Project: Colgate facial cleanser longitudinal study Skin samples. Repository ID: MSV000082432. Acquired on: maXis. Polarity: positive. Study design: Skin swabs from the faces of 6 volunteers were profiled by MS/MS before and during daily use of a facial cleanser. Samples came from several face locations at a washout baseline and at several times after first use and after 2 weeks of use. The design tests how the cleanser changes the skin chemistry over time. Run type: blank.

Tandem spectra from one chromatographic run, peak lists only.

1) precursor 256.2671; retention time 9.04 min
**less abundant (5-30%)** 131.073 174.080 186.228 193.199 215.128
**abundant (30-100%)** 256.266

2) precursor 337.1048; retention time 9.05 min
**low abundance (0-5%)** 163.058 321.267
**less abundant (5-30%)** 121.108 123.081 151.144 153.137 154.127 181.157 183.138 226.216 321.323 335.227
**abundant (30-100%)** 337.103

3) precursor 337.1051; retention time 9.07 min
**low abundance (0-5%)** 179.178 267.134 303.289 321.314 335.143 335.176 335.248
**less abundant (5-30%)** 135.972 165.100 177.157 195.142 209.091 266.265 335.210
**abundant (30-100%)** 337.103

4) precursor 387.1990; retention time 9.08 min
**less abundant (5-30%)** 167.054 187.154 240.939 291.110 297.078 327.005 327.087 367.279 385.026 385.168
**abundant (30-100%)** 385.258 387.202

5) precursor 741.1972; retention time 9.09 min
**less abundant (5-30%)** 225.040 239.093 281.054 285.006 295.100 300.063 301.064 344.981 356.065 359.029 360.025 415.038 430.094 431.094 445.125 505.109 506.107
**abundant (30-100%)** 299.063 355.069 429.087 503.105 504.109

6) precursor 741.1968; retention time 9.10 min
**low abundance (0-5%)** 240.094
**less abundant (5-30%)** 149.045 225.039 266.999 281.052 300.062 301.058 326.964 344.972 355.069 359.027 360.032 371.103 415.034 430.087 431.088 504.110 505.107
**abundant (30-100%)** 239.095 299.062 429.088 503.109

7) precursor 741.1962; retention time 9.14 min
**less abundant (5-30%)** 207.036 239.100 263.249 278.208 281.050 282.050 285.008 302.052 356.071 359.032 415.051 417.032 431.079 505.103 696.968 722.721
**abundant (30-100%)** 225.039 299.060 300.068 429.093 503.111 504.110

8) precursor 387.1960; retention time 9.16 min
**less abundant (5-30%)** 183.124
**abundant (30-100%)** 138.066 167.055 220.048 285.157 341.207 361.886 371.265 385.243 385.289 385.347

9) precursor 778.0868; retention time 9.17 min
**less abundant (5-30%)** 101.054 153.009 216.954 234.966 237.223 247.143 248.917 256.980 299.068 338.933 371.106 389.931 429.950 491.283 551.339 561.981 694.987 695.018 776.222
**abundant (30-100%)** 693.994 736.041 778.094

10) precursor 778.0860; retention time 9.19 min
**low abundance (0-5%)** 145.071 233.177 297.935 332.256 478.089 545.354
**less abundant (5-30%)** 225.934 261.153 282.047 374.097 384.143 449.955 498.327 503.129 521.967 541.961 561.989 694.992 736.049 775.348 778.076
**abundant (30-100%)** 693.991

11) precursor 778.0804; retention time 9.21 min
**less abundant (5-30%)** 81.073 117.093 118.124 151.153 175.991 216.961 223.064 225.077 256.268 275.995 297.932 299.057 429.957 432.928 469.965 495.273 561.968 663.452 695.004 736.033 737.038
**abundant (30-100%)** 694.000

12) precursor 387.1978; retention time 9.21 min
**less abundant (5-30%)** 243.178 251.044 253.105 255.117 296.216 322.319 385.179
**abundant (30-100%)** 385.277 387.202

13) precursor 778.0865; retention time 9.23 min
**less abundant (5-30%)** 225.002 249.901 267.947 269.935 297.931 327.986 359.034 429.952 430.091 433.253 449.971 496.253 521.962 541.982 562.969 695.000 736.041 738.065 776.546
**abundant (30-100%)** 561.982 693.995 778.082

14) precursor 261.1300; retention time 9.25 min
**less abundant (5-30%)** 243.143
**abundant (30-100%)** 261.131

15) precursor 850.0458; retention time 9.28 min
**low abundance (0-5%)** 87.043 117.093 191.131 228.914 291.220 299.923 304.930 319.931 320.915 447.117 451.948 563.963 655.985 676.976 810.014
**less abundant (5-30%)** 175.132 233.171 543.956 675.988 809.003
**abundant (30-100%)** 808.004 850.045

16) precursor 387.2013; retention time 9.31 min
**less abundant (5-30%)** 124.092 154.061 190.099 206.978 295.235 305.132 331.252
**abundant (30-100%)** 385.264 387.199

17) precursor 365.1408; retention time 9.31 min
**abundant (30-100%)** 165.074 210.185 250.180

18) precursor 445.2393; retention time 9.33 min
**less abundant (5-30%)** 177.089 252.043 330.282 344.993 357.213 399.231 429.073
**abundant (30-100%)** 133.066 443.328 445.239

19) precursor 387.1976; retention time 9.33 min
**less abundant (5-30%)** 95.048 123.080 125.096 205.091 385.252
**abundant (30-100%)** 387.201

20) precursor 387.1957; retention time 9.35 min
**low abundance (0-5%)** 351.200
**less abundant (5-30%)** 193.131 223.068 298.086 304.305 339.346 341.183 353.208 385.103 385.207 385.264 385.304
**abundant (30-100%)** 387.201

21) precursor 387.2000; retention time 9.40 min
**less abundant (5-30%)** 124.042 127.111 183.099 209.144 329.107 339.339 342.175 385.211 385.313
**abundant (30-100%)** 385.182 387.201

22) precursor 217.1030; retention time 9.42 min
**abundant (30-100%)** 159.975 217.102

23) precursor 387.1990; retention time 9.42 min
**less abundant (5-30%)** 98.981 110.075 155.109 191.068 201.165 230.137 231.086 233.188 251.035 309.194 339.328 341.193 385.261
**abundant (30-100%)** 387.197

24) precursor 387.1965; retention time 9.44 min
**low abundance (0-5%)** 147.117 329.122
**less abundant (5-30%)** 169.081 224.833 289.222 310.114 311.185 330.025 368.042 385.188 385.309
**abundant (30-100%)** 341.195 385.273 387.199

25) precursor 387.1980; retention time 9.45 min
**low abundance (0-5%)** 209.181
**less abundant (5-30%)** 223.055 233.186 252.994 285.035 301.120 307.058 311.147 339.348 385.228 385.264
**abundant (30-100%)** 387.197

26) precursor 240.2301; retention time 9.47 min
**abundant (30-100%)** 102.098 139.078 200.201

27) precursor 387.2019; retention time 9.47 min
**less abundant (5-30%)** 97.063 162.911 163.114 293.202 297.088 327.180 331.229 341.201 341.270 385.244 385.294
**abundant (30-100%)** 387.197

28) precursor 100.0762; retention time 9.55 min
**low abundance (0-5%)** 100.295
**less abundant (5-30%)** 100.278
**abundant (30-100%)** 100.075

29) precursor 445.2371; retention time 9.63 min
**low abundance (0-5%)** 157.165
**less abundant (5-30%)** 113.063 183.209 276.183 299.070 342.207 345.898 383.287 386.196 388.206 443.321
**abundant (30-100%)** 399.235 445.239

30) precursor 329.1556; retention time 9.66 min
**low abundance (0-5%)** 293.206 327.132
**less abundant (5-30%)** 217.096 235.892 245.120 250.994 255.088 263.887 264.168 267.201 311.321 327.249 327.336
**abundant (30-100%)** 329.155

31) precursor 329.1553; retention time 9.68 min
**abundant (30-100%)** 181.090 293.212 327.248

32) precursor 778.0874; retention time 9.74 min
**less abundant (5-30%)** 117.093 248.936 256.968 285.999 293.227 297.931 307.986 317.936 320.905 407.302 409.949 429.952 441.995 449.958 541.962 561.965 579.971 694.998 695.974
**abundant (30-100%)** 693.986 736.042 778.090

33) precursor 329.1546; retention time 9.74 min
**less abundant (5-30%)** 175.104 263.892 287.157 313.176 327.175 327.250
**abundant (30-100%)** 329.158

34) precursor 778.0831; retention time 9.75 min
**less abundant (5-30%)** 99.082 124.089 147.066 164.960 200.127 237.937 267.008 277.927 297.935 317.931 337.937 357.942 429.956 449.961 466.420 561.979 677.152 695.001 737.036 778.093
**abundant (30-100%)** 693.991 736.032

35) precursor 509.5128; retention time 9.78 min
**less abundant (5-30%)** 101.075 135.080 169.089 197.133 225.225 226.224 243.236 265.191 281.293 323.143 361.679 381.794 409.748 487.818 506.485 507.285 507.331
**abundant (30-100%)** 254.247 271.276 282.282 283.290 299.310

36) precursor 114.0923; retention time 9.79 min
**low abundance (0-5%)** 114.032
**abundant (30-100%)** 114.092

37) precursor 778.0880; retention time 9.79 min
**low abundance (0-5%)** 243.933 245.938 246.918 248.917 255.993 317.944 327.997 409.954 449.974 521.974 522.959 561.973 582.004 693.635 695.986
**less abundant (5-30%)** 175.990 233.979 430.960 694.998
**abundant (30-100%)** 693.990 736.044 778.081

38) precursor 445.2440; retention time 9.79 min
**less abundant (5-30%)** 174.119 198.957 325.139 327.206 329.178 341.194 399.236 406.082 439.987 443.234
**abundant (30-100%)** 445.239

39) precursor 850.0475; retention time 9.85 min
**low abundance (0-5%)** 227.928 245.935 246.921 247.003 258.964 319.940 328.975 339.946 359.947 411.943 431.952 451.962 460.994 471.960 543.961 583.975 655.975 810.026
**less abundant (5-30%)** 675.985 809.015
**abundant (30-100%)** 808.006 850.054

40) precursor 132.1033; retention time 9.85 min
**less abundant (5-30%)** 86.099 120.799 132.104
**abundant (30-100%)** 121.967

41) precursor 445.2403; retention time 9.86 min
**less abundant (5-30%)** 146.910 167.043 175.130 281.285 289.213 307.207 341.182 359.024 415.119 443.347
**abundant (30-100%)** 109.069 443.313 445.246

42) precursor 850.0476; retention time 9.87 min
**low abundance (0-5%)** 228.909 234.930 245.935 247.922 299.923 320.930 369.156 411.964 431.949 471.954 501.003 543.945 552.019 563.969 583.968 696.007 810.003
**less abundant (5-30%)** 655.969 675.980 809.005
**abundant (30-100%)** 808.000 850.048

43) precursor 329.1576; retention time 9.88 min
**less abundant (5-30%)** 123.070 157.005 181.139 184.106 195.141 201.994 271.182 278.217 281.286 283.156 284.810 293.200 313.119
**abundant (30-100%)** 327.260 329.157

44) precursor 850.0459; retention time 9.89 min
**low abundance (0-5%)** 101.096 228.912 230.931 299.922 319.936 321.108 329.977 339.930 348.977 449.961 451.957 543.957 563.953 583.984 592.003 635.961 676.988 810.010
**less abundant (5-30%)** 675.983 809.000
**abundant (30-100%)** 807.998 850.043

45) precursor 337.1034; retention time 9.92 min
**less abundant (5-30%)** 190.992 197.081 202.106 217.024 217.923 252.067 269.001 297.140
**abundant (30-100%)** 337.101

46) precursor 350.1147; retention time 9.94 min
**low abundance (0-5%)** 133.000 212.998 228.018 230.012 230.134 231.010 239.014 251.032 271.074 292.055 327.105 329.094 350.117
**less abundant (5-30%)** 210.012 227.034 229.012 269.061 270.061 310.088
**abundant (30-100%)** 268.061 309.088 311.087

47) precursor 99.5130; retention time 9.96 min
**less abundant (5-30%)** 89.081
**abundant (30-100%)** 90.947 97.011

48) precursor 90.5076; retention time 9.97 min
**abundant (30-100%)** 77.996 87.004 88.003

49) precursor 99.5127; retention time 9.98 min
**abundant (30-100%)** 87.008 96.010 97.011 98.006

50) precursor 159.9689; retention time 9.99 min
**less abundant (5-30%)** 97.973 113.963 114.957 116.973 117.955 131.971 132.980 157.972
**abundant (30-100%)** 141.965 159.967

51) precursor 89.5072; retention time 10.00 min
**low abundance (0-5%)** 81.938 86.006
**less abundant (5-30%)** 78.001 79.943 83.997 88.007
**abundant (30-100%)** 87.006

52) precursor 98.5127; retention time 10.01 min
**less abundant (5-30%)** 95.945 96.961
**abundant (30-100%)** 87.005 88.952 89.003 90.948 92.948 96.008

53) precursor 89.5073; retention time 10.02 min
**low abundance (0-5%)** 78.002
**less abundant (5-30%)** 81.940 86.006 88.005
**abundant (30-100%)** 87.005

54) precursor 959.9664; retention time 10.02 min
**low abundance (0-5%)** 188.915 208.887 231.141 264.920 272.896 354.901 394.846 413.091 448.063 482.764 530.187 548.762 657.975 703.936 713.989 887.407 934.998 958.001
**less abundant (5-30%)** 225.029 774.565 823.195
**abundant (30-100%)** 959.970
